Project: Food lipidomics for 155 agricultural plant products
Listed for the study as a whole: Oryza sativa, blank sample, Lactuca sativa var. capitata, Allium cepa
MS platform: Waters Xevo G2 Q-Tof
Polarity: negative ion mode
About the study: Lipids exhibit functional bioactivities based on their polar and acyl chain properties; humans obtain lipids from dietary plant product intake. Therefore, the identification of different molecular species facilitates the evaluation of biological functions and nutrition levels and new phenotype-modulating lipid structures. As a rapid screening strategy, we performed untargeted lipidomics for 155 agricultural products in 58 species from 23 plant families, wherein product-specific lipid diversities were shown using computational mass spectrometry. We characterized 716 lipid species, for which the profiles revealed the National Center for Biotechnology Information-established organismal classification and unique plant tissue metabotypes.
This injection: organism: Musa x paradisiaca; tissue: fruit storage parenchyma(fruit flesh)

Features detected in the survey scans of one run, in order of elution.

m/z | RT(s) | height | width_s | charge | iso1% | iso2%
195.813 | 731 | 6.5e2 | 3 | - | - | -
109.050 | 731 | 3.6e2 | 2 | - | - | -
199.807 | 731 | 3.1e2 | 2 | - | - | -
672.463 | 731 | 2.4e2 | 4 | - | - | -
695.467 | 731 | 2.2e2 | 5 | - | - | -
119.948 | 731 | 2.1e2 | 3 | - | - | -
697.492 | 732 | 2.8e2 | 1 | - | - | -
257.822 | 733 | 2.8e2 | 1 | - | - | -
146.966 | 733 | 4.4e2 | 3 | - | - | -
157.931 | 733 | 2.3e2 | 2 | - | - | -
219.851 | 734 | 4.4e2 | 7 | - | - | -
324.714 | 734 | 2.2e2 | 2 | - | - | -
142.889 | 734 | 2.1e2 | 2 | - | - | -
134.037 | 735 | 2.0e2 | 2 | - | - | -
673.481 | 735 | 2.6e2 | 3 | - | - | -
112.999 | 735 | 3.7e2 | 2 | - | - | -
671.462 | 735 | 3.6e2 | 3 | - | - | -
300.199 | 735 | 3.2e2 | 2 | - | - | -
137.026 | 735 | 2.9e2 | 1 | - | - | -
286.754 | 735 | 2.1e2 | 4 | - | - | -
138.020 | 735 | 1.9e2 | 2 | - | - | -
322.715 | 736 | 6.2e2 | 5 | - | - | -
123.055 | 736 | 2.0e2 | 2 | - | - | -
299.203 | 736 | 6.4e2 | 3 | - | - | -
124.051 | 736 | 2.8e2 | 1 | - | - | -
139.007 | 736 | 2.9e2 | 3 | - | - | -
695.458 | 737 | 3.5e2 | 2 | - | - | -
144.879 | 737 | 4.7e2 | 2 | - | - | -
187.942 | 737 | 4.2e2 | 2 | - | - | -
119.944 | 737 | 3.0e2 | 1 | - | - | -
136.051 | 737 | 2.8e2 | 3 | - | - | -
669.448 | 737 | 2.1e2 | 2 | - | - | -
144.882 | 738 | 5.7e2 | 2 | - | - | -
195.806 | 738 | 6.6e2 | 2 | - | - | -
320.716 | 738 | 5.9e2 | 4 | - | - | -
121.038 | 738 | 4.0e2 | 2 | - | - | -
189.863 | 739 | 3.1e2 | 2 | - | - | -
695.474 | 739 | 2.7e2 | 2 | - | - | -
107.025 | 739 | 3.0e2 | 2 | - | - | -
255.819 | 739 | 2.0e2 | 3 | - | - | -
300.204 | 739 | 2.0e2 | 2 | - | - | -
162.892 | 739 | 2.0e2 | 3 | - | - | -
219.847 | 739 | 5.8e2 | 3 | - | - | -
146.966 | 739 | 3.8e2 | 2 | - | - | -
669.442 | 739 | 3.5e2 | 1 | - | - | -
123.054 | 740 | 2.6e2 | 1 | - | - | -
219.844 | 740 | 2.9e2 | 2 | - | - | -
299.201 | 741 | 7.2e2 | 3 | - | - | -
671.470 | 741 | 6.0e2 | 3 | - | - | -
231.933 | 741 | 2.2e2 | 1 | - | - | -
101.933 | 741 | 2.2e2 | 2 | - | - | -
106.040 | 741 | 2.9e2 | 5 | - | - | -
286.756 | 741 | 2.6e2 | 2 | - | - | -
158.977 | 742 | 6.8e2 | 2 | - | - | -
142.884 | 742 | 4.9e2 | 3 | - | - | -
199.808 | 742 | 3.7e2 | 2 | - | - | -
119.946 | 742 | 3.2e2 | 2 | - | - | -
695.485 | 742 | 2.8e2 | 2 | - | - | -
187.943 | 743 | 2.0e2 | 3 | - | - | -
221.843 | 744 | 4.4e2 | 1 | - | - | -
320.714 | 744 | 5.2e2 | 2 | - | - | -
695.473 | 744 | 4.8e2 | 2 | - | - | -
257.817 | 744 | 3.2e2 | 2 | - | - | -
201.959 | 744 | 2.4e2 | 2 | - | - | -
142.880 | 745 | 4.2e2 | 2 | - | - | -
324.709 | 745 | 2.1e2 | 2 | - | - | -
485.281 | 745 | 2.8e2 | 3 | - | - | -
144.881 | 745 | 6.3e2 | 2 | - | - | -
320.720 | 745 | 4.4e2 | 5 | - | - | -
299.198 | 746 | 5.8e2 | 2 | - | - | -
197.809 | 746 | 5.5e2 | 2 | - | - | -
106.038 | 746 | 4.7e2 | 2 | - | - | -
219.849 | 746 | 3.6e2 | 3 | - | - | -
138.016 | 746 | 3.0e2 | 1 | - | - | -
221.842 | 746 | 3.2e2 | 2 | - | - | -
219.842 | 747 | 5.8e2 | 3 | - | - | -
673.482 | 747 | 3.5e2 | 2 | - | - | -
669.453 | 747 | 3.1e2 | 1 | - | - | -
142.883 | 747 | 2.6e2 | 3 | - | - | -
195.806 | 747 | 3.4e2 | 2 | - | - | -
697.484 | 747 | 2.5e2 | 7 | - | - | -
299.204 | 747 | 4.2e2 | 2 | - | - | -
116.026 | 748 | 3.3e2 | 2 | - | - | -
494.110 | 748 | 3.0e2 | 1 | - | - | -
160.892 | 748 | 4.4e2 | 1 | - | - | -
139.011 | 748 | 3.1e2 | 2 | - | - | -
492.107 | 748 | 2.5e2 | 3 | - | - | -
195.812 | 749 | 6.9e2 | 2 | - | - | -
221.841 | 749 | 4.2e2 | 1 | - | - | -
134.036 | 749 | 2.0e2 | 2 | - | - | -
695.460 | 749 | 2.9e2 | 3 | - | - | -
123.057 | 749 | 3.0e2 | 6 | - | - | -
322.716 | 750 | 5.6e2 | 4 | - | - | -
697.471 | 750 | 2.6e2 | 3 | - | - | -
197.808 | 750 | 6.1e2 | 3 | - | - | -
255.821 | 750 | 4.4e2 | 1 | - | - | -
259.819 | 750 | 3.0e2 | 2 | - | - | -
320.724 | 750 | 5.1e2 | 2 | - | - | -
130.041 | 750 | 2.2e2 | 2 | - | - | -
142.886 | 750 | 4.8e2 | 1 | - | - | -
136.050 | 751 | 6.2e2 | 2 | - | - | -
219.844 | 751 | 4.7e2 | 4 | - | - | -
221.844 | 752 | 3.8e2 | 3 | - | - | -
671.462 | 752 | 5.7e2 | 2 | - | - | -
219.849 | 752 | 3.5e2 | 1 | - | - | -
187.943 | 752 | 3.2e2 | 3 | - | - | -
124.050 | 752 | 2.4e2 | 3 | - | - | -
181.934 | 752 | 4.2e2 | 2 | - | - | -
322.714 | 753 | 5.9e2 | 3 | - | - | -
319.233 | 753 | 2.3e2 | 1 | - | - | -
299.198 | 753 | 5.8e2 | 2 | - | - | -
136.055 | 753 | 2.2e2 | 2 | - | - | -
139.006 | 753 | 2.2e2 | 3 | - | - | -
195.809 | 753 | 3.0e2 | 5 | - | - | -
697.491 | 754 | 1.9e2 | 2 | - | - | -
324.712 | 754 | 3.0e2 | 3 | - | - | -
672.477 | 754 | 2.8e2 | 4 | - | - | -
146.877 | 754 | 2.9e2 | 2 | - | - | -
695.468 | 754 | 3.7e2 | 3 | - | - | -
137.030 | 754 | 2.9e2 | 2 | - | - | -
428.628 | 754 | 2.2e2 | 2 | - | - | -
216.878 | 755 | 3.1e2 | 2 | - | - | -
245.947 | 755 | 2.0e2 | 2 | - | - | -
144.880 | 755 | 7.4e2 | 3 | - | - | -
219.844 | 755 | 3.8e2 | 4 | - | - | -
142.879 | 755 | 3.2e2 | 3 | - | - | -
697.484 | 756 | 3.0e2 | 4 | - | - | -
148.050 | 756 | 2.6e2 | 2 | - | - | -
119.943 | 756 | 2.6e2 | 4 | - | - | -
106.043 | 756 | 3.5e2 | 1 | - | - | -
673.482 | 756 | 2.5e2 | 3 | - | - | -
142.882 | 756 | 2.9e2 | 3 | - | - | -
318.721 | 757 | 2.1e2 | 2 | - | - | -
221.840 | 757 | 6.5e2 | 2 | - | - | -
322.714 | 757 | 5.5e2 | 4 | - | - | -
255.825 | 757 | 2.3e2 | 3 | - | - | -
320.715 | 758 | 5.5e2 | 3 | - | - | -
146.963 | 758 | 4.3e2 | 5 | - | - | -
197.810 | 759 | 2.1e2 | 2 | - | - | -
139.008 | 759 | 3.0e2 | 2 | - | - | -
324.717 | 759 | 2.5e2 | 5 | - | - | -
189.856 | 759 | 2.5e2 | 2 | - | - | -
148.053 | 760 | 3.2e2 | 2 | - | - | -
120.057 | 760 | 2.1e2 | 2 | - | - | -
182.835 | 760 | 3.3e2 | 1 | - | - | -
127.053 | 760 | 2.2e2 | 3 | - | - | -
134.035 | 760 | 2.0e2 | 3 | - | - | -
221.845 | 760 | 2.8e2 | 3 | - | - | -
107.027 | 760 | 2.4e2 | 2 | - | - | -
146.963 | 760 | 5.3e2 | 1 | - | - | -
673.488 | 761 | 6.3e2 | 2 | - | - | -
133.014 | 761 | 1.9e2 | 3 | - | - | -
669.451 | 761 | 5.6e2 | 2 | - | - | -
219.848 | 761 | 4.4e2 | 3 | - | - | -
197.806 | 761 | 3.2e2 | 2 | - | - | -
142.879 | 761 | 2.6e2 | 2 | - | - | -
318.712 | 761 | 1.9e2 | 2 | - | - | -
299.204 | 762 | 2.9e2 | 3 | - | - | -
124.048 | 762 | 2.4e2 | 1 | - | - | -
696.469 | 762 | 3.6e2 | 3 | - | - | -
318.719 | 763 | 4.3e2 | 2 | - | - | -
672.468 | 763 | 4.0e2 | 4 | - | - | -
699.513 | 763 | 2.0e2 | 2 | - | - | -
320.714 | 763 | 6.6e2 | 8 | - | - | -
695.468 | 763 | 5.7e2 | 1 | - | - | -
123.057 | 763 | 2.8e2 | 1 | - | - | -
121.043 | 763 | 2.1e2 | 1 | - | - | -
673.477 | 763 | 5.3e2 | 2 | - | - | -
148.050 | 763 | 3.0e2 | 1 | - | - | -
142.882 | 764 | 4.4e2 | 2 | - | - | -
231.930 | 764 | 2.3e2 | 4 | - | - | -
697.482 | 764 | 6.1e2 | 1 | - | - | -
255.822 | 764 | 3.0e2 | 3 | - | - | -
197.808 | 765 | 2.7e2 | 3 | - | - | -
162.894 | 765 | 2.1e2 | 3 | - | - | -
673.491 | 765 | 4.1e2 | 2 | - | - | -
669.446 | 765 | 3.5e2 | 3 | - | - | -
695.469 | 765 | 3.8e2 | 2 | - | - | -
134.034 | 765 | 2.2e2 | 3 | - | - | -
756.444 | 765 | 2.0e2 | 2 | - | - | -
672.471 | 766 | 3.4e2 | 2 | - | - | -
136.057 | 766 | 3.4e2 | 2 | - | - | -
148.051 | 766 | 5.6e2 | 2 | - | - | -
243.898 | 766 | 2.8e2 | 2 | - | - | -
187.943 | 766 | 2.7e2 | 4 | - | - | -
261.891 | 766 | 2.4e2 | 2 | - | - | -
698.479 | 767 | 1.9e2 | 3 | - | - | -
263.887 | 767 | 4.8e2 | 2 | - | - | -
195.811 | 767 | 3.1e2 | 4 | - | - | -
121.043 | 767 | 2.4e2 | 2 | - | - | -
221.845 | 768 | 5.6e2 | 2 | - | - | -
144.880 | 768 | 3.7e2 | 1 | - | - | -
430.628 | 768 | 2.7e2 | 4 | - | - | -
157.936 | 768 | 2.3e2 | 2 | - | - | -
187.861 | 768 | 3.2e2 | 1 | - | - | -
695.481 | 768 | 4.0e2 | 3 | - | - | -
182.838 | 768 | 2.2e2 | 2 | - | - | -
189.859 | 768 | 2.8e2 | 1 | - | - | -
255.821 | 769 | 2.7e2 | 4 | - | - | -
674.484 | 769 | 2.3e2 | 5 | - | - | -
